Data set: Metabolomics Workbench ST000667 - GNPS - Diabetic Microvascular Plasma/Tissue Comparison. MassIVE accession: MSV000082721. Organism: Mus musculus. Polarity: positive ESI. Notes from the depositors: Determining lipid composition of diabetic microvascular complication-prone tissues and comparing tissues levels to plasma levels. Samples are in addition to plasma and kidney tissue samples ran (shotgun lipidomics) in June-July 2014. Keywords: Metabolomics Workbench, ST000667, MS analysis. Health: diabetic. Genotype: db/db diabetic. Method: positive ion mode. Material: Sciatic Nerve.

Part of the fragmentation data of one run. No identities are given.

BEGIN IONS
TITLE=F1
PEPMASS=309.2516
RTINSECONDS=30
123.1175 15
125.0706 3
170.1196 6
208.1451 4
209.1256 6
218.1279 5
236.1644 26
292.2014 100
309.2518 89
END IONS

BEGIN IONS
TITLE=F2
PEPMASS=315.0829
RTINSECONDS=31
59.0624 10
96.9278 4
178.8742 5
212.8470 4
232.9909 40
233.0410 2
233.0809 4
254.8898 2
254.9055 6
254.9715 34
315.0851 100
END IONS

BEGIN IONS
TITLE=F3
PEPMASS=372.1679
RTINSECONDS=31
161.0923 3
177.0939 3
289.9222 4
319.1682 4
355.1033 21
355.1477 2
355.1982 4
355.2222 2
356.2078 7
372.1653 100
END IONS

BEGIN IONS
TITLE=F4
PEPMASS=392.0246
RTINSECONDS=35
107.1045 4
271.9409 9
293.1884 7
309.9079 4
374.2412 100
375.2406 41
376.2584 54
END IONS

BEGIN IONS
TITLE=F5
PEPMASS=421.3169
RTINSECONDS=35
292.1977 4
302.1775 4
376.2567 100
404.2903 57
421.3152 45
END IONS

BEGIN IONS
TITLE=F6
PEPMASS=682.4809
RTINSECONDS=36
268.1358 9
275.2377 10
279.0944 14
306.1803 20
306.1941 16
307.1864 15
307.2366 100
307.2755 8
376.2920 6
415.2139 9
426.1550 6
437.2000 9
454.1664 3
455.1761 23
END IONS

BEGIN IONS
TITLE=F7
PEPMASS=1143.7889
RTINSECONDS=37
376.2582 53
393.2844 100
751.5090 30
768.5347 75
1143.7850 15
END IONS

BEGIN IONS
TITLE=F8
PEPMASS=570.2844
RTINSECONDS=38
116.9677 12
134.9781 3
195.0358 87
570.2855 100
END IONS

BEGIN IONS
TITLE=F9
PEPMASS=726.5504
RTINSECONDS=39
350.2849 3
351.2998 100
412.1984 14
414.2155 8
726.5538 54
END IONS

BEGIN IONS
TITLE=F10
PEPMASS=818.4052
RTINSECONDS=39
119.0859 11
267.1187 3
281.1410 5
387.1796 21
404.2036 10
415.2099 100
432.2377 44
818.4109 14
END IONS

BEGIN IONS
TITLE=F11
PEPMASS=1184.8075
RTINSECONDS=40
434.3121 100
809.5627 31
1184.8143 12
END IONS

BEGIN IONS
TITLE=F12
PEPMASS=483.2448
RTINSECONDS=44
69.0468 78
119.0854 40
135.0808 18
204.9417 10
283.1697 13
304.1518 12
360.9832 9
362.9299 31
363.0428 18
415.2129 91
415.2348 24
423.0698 19
450.2907 25
483.2448 100
END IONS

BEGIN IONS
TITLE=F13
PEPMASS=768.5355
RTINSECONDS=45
376.2587 100
393.2851 56
751.5093 9
768.5381 16
END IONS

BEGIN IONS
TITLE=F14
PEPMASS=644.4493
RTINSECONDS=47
230.2471 100
450.3090 14
644.4513 52
END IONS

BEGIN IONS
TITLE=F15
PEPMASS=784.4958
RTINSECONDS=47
308.1957 3
370.2947 18
374.2426 3
376.2585 100
392.2535 34
393.2838 70
409.2794 4
767.5021 11
END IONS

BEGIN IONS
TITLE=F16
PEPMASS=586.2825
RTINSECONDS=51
116.9671 11
195.0367 87
392.2532 11
586.2805 100
END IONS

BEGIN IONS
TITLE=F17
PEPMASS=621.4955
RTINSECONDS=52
230.2475 100
361.2809 5
392.2530 4
427.3310 7
561.0989 7
586.3299 8
604.3438 5
621.4893 92
END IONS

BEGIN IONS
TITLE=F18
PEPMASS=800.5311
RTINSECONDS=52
308.1933 4
374.2377 4
392.2517 100
409.2810 22
783.5031 17
END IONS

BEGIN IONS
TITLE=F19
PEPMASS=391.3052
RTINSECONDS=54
59.0639 23
123.1158 5
149.0197 51
197.0414 7
279.1552 8
289.1816 6
318.2355 9
330.9630 22
330.9756 10
373.1096 5
373.2480 7
374.2417 100
374.3058 7
391.3054 89
END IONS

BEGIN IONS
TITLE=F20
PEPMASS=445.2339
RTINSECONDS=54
59.0635 42
322.9097 3
341.0079 3
428.2839 19
428.3036 9
445.2329 100
END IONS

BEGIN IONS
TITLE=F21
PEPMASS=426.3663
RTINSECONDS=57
59.0637 63
59.0715 21
89.0621 21
101.0580 19
149.0417 9
283.1719 56
285.2513 50
366.1617 14
367.1306 21
391.2222 29
409.2802 40
409.3113 100
409.3488 15
426.3654 77
END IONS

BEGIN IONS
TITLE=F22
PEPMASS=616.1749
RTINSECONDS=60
245.8874 1
299.1604 1
405.2286 2
406.2314 1
419.2381 1
434.2581 9
448.2767 3
449.2817 5
478.3222 18
498.1567 3
535.8353 1
557.1619 14
614.1856 2
616.1736 100
END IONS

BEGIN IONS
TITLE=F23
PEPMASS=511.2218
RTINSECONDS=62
119.0858 12
215.0418 3
215.0594 6
275.0724 8
306.8800 4
315.1006 2
390.9594 8
390.9745 4
393.1479 34
408.9878 4
433.1692 10
433.1827 10
469.0013 3
511.2231 100
END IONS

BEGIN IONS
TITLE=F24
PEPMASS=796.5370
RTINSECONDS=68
133.0809 2
177.1115 1
233.1912 1
277.2147 4
279.1538 1
398.3356 1
667.3771 3
676.1414 3
736.1475 8
736.2114 1
736.4507 1
779.5060 13
779.5193 4
796.5337 100
END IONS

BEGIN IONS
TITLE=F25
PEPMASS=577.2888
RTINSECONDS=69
59.0646 12
133.0890 2
195.0384 5
238.9949 3
374.9602 3
388.2907 3
392.9453 3
434.2567 7
456.9471 18
478.3179 23
517.1945 3
559.3681 4
560.3856 7
577.2879 100
END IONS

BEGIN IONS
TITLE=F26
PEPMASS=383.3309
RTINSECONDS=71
59.0618 6
130.9292 3
135.1178 2
157.1049 2
176.1088 10
218.9680 2
301.1419 18
325.2283 27
325.2779 6
348.2862 5
349.2713 8
366.2920 6
366.3075 3
383.3305 100
END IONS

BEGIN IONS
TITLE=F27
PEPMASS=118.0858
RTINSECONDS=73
55.0567 2
58.0676 44
58.9204 2
59.0756 16
118.0880 100
END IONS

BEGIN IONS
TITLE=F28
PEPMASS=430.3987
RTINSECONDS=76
59.0629 48
85.0295 17
145.0476 5
151.1003 5
265.9061 5
287.2592 18
327.2916 7
333.2968 9
355.1812 10
371.2774 37
395.3071 6
400.2188 6
415.2383 49
430.3981 100
END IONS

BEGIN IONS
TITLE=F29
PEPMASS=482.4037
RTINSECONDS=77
89.0612 8
104.1093 8
133.0872 7
177.1120 10
184.0735 61
195.1206 5
283.1771 38
288.2871 6
390.2334 5
424.3410 100
448.2756 8
449.3048 5
464.3114 18
482.4065 65
END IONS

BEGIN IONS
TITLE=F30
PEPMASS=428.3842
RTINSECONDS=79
59.0628 48
247.9181 4
307.9769 6
368.1752 9
393.3066 7
411.2684 9
411.3142 9
411.3257 12
428.3864 100
END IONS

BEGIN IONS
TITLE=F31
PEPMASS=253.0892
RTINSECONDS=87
59.0632 38
116.9689 73
134.9790 7
152.9896 3
195.0365 100
253.0915 12
END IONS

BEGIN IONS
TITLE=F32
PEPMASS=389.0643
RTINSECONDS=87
116.9682 30
134.9790 6
195.0364 100
371.0558 21
389.0665 8
END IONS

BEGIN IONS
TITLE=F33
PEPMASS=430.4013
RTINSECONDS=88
59.0626 52
195.0345 2
236.1605 2
413.3105 5
415.2402 13
430.3988 100
END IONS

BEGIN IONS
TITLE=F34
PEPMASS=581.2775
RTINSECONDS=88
59.0617 34
59.0673 11
443.1628 9
461.1770 37
461.1922 68
481.3139 28
501.3513 19
501.3734 100
501.4006 19
519.1346 29
END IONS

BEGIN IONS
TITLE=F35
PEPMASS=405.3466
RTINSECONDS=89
123.1136 5
188.0962 6
195.0401 6
240.9128 3
240.9664 4
318.1678 3
319.1478 4
332.2502 30
332.2671 16
349.1888 19
364.1267 3
388.1948 3
388.3199 3
405.3432 100
END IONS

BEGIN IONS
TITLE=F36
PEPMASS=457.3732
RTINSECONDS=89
59.0639 45
232.9815 70
256.9669 31
263.1468 16
274.9686 71
293.0350 16
314.9912 34
317.1805 9
336.9597 26
396.9935 100
399.3541 48
457.3770 97
END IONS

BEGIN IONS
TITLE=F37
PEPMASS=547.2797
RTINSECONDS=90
59.0627 15
133.0851 2
184.0723 4
291.2274 4
383.1449 2
401.1523 2
403.2287 5
404.2205 3
425.1572 3
427.0153 4
487.0262 4
529.3807 9
530.3728 14
547.2772 100
END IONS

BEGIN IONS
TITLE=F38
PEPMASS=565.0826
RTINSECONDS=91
116.9676 5
195.0352 24
268.9450 6
311.0033 7
329.0068 30
353.0459 7
371.0540 100
548.2946 6
565.0807 9
END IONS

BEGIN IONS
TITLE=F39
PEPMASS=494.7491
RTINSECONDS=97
119.0837 17
184.0773 15
215.0454 13
216.0649 8
290.2833 32
300.2658 7
308.2965 7
333.1204 14
353.2652 12
411.1740 17
417.3071 12
462.2869 29
477.2193 100
477.3160 19
END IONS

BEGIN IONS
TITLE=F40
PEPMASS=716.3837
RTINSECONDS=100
184.0730 27
522.3536 100
656.1946 5
716.3824 26
END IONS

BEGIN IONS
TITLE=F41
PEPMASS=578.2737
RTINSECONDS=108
321.2094 4
457.2015 81
475.2122 43
518.2548 100
578.2762 14
END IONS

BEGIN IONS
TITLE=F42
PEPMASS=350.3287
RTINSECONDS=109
57.0731 7
71.0901 7
85.1034 4
89.0620 7
133.0854 4
151.0969 22
235.2078 4
292.2558 3
333.3001 100
END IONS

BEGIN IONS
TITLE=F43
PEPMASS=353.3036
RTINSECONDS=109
67.0580 8
81.0723 11
95.0857 9
123.1183 6
137.1341 7
147.1186 7
232.9822 13
250.9986 8
293.0057 22
311.0201 7
317.2874 8
335.2932 100
336.3209 39
353.3042 19
END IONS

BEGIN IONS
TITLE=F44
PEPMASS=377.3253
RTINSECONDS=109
98.9782 9
123.1164 6
133.0877 6
195.1238 3
256.9656 100
274.9741 28
316.9898 8
END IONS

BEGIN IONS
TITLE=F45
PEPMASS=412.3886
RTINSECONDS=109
59.0637 100
217.0175 12
218.0221 14
232.9778 4
250.9958 7
293.0105 9
311.0144 7
355.2160 3
395.2686 5
412.3885 94
END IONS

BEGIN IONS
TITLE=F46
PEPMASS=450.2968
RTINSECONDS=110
173.0254 2
198.0482 1
216.1347 2
278.2855 27
296.2919 13
376.2642 7
402.2272 4
417.2434 3
432.2796 29
432.3096 4
450.2939 100
END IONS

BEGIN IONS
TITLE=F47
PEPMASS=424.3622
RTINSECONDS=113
89.0609 10
133.0863 20
149.0233 5
155.0117 9
177.1146 9
195.1222 4
239.1482 42
253.2498 4
257.2483 7
301.2751 5
304.2200 6
365.2614 4
407.2565 28
407.3359 100
END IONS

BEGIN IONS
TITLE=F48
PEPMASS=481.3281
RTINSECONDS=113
309.2970 8
339.2872 14
340.2930 100
420.2601 6
463.3001 28
END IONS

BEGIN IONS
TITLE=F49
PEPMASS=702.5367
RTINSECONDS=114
177.1106 3
185.0962 5
195.0354 8
367.2849 5
419.2615 5
503.3048 19
508.2996 6
600.4044 5
600.4202 8
642.1890 4
642.2985 7
644.4020 30
685.4982 4
702.5341 100
END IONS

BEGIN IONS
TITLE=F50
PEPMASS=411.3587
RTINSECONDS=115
59.0630 11
217.0179 100
411.3569 12
END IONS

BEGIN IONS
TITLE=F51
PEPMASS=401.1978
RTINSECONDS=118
85.0307 4
195.0299 1
278.9589 5
280.9294 3
296.9568 12
338.9632 6
341.1884 17
401.1951 100
END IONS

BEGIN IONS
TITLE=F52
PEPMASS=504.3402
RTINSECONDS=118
341.2875 3
401.2552 3
438.1849 2
445.2657 66
461.2526 17
504.3420 100
END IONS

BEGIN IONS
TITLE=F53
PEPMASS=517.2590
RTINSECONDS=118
105.1114 5
119.0844 23
195.0417 10
216.9457 14
217.0222 14
413.2468 10
457.2909 20
458.2946 100
458.3161 10
517.2543 83
END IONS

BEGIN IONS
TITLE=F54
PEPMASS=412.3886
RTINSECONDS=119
59.0634 88
217.0168 10
218.0157 3
218.0282 3
232.9781 3
259.1449 3
293.0082 7
352.0540 8
412.3925 100
END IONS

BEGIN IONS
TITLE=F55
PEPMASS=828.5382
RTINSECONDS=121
104.1073 16
473.2484 5
489.2085 16
492.2731 11
510.3472 11
532.3200 26
532.3381 100
533.3320 45
548.3056 80
688.3153 32
688.3409 19
767.4539 54
768.2615 13
END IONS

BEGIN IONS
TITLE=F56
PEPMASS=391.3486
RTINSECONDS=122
59.0617 52
71.0876 8
116.9707 21
123.1170 6
149.0237 100
167.0360 13
177.0833 8
195.0384 36
196.0368 18
197.0424 21
225.0556 8
322.3082 11
330.9611 9
373.0533 7
END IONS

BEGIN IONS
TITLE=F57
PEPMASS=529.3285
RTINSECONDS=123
86.0993 2
104.1076 7
316.9529 6
335.1252 3
409.2344 3
463.2188 2
469.1761 3
469.2648 4
470.2620 17
470.2882 8
492.2701 4
492.3426 14
499.8052 2
529.3315 100
END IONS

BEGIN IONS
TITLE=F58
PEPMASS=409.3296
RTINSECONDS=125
151.0731 18
163.0760 9
165.0925 13
177.0891 22
187.1186 15
195.1283 12
219.1359 11
279.1967 10
307.9784 11
308.1960 15
391.3014 12
391.3189 21
392.3469 27
409.3319 100
END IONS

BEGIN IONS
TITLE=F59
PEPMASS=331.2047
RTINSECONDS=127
59.0658 7
91.0557 46
92.0591 22
98.9837 12
119.0867 27
149.0231 69
150.0271 38
205.0847 15
238.1344 43
270.9611 12
271.9377 22
273.0129 33
314.1501 79
316.1807 100
END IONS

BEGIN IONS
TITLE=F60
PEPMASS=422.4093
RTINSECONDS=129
70.0665 17
72.0837 1
116.9663 2
127.1099 1
149.0222 1
195.0357 7
255.2366 2
334.3067 12
336.3241 13
362.2455 1
365.3518 8
379.3677 33
405.2616 2
422.4097 100
END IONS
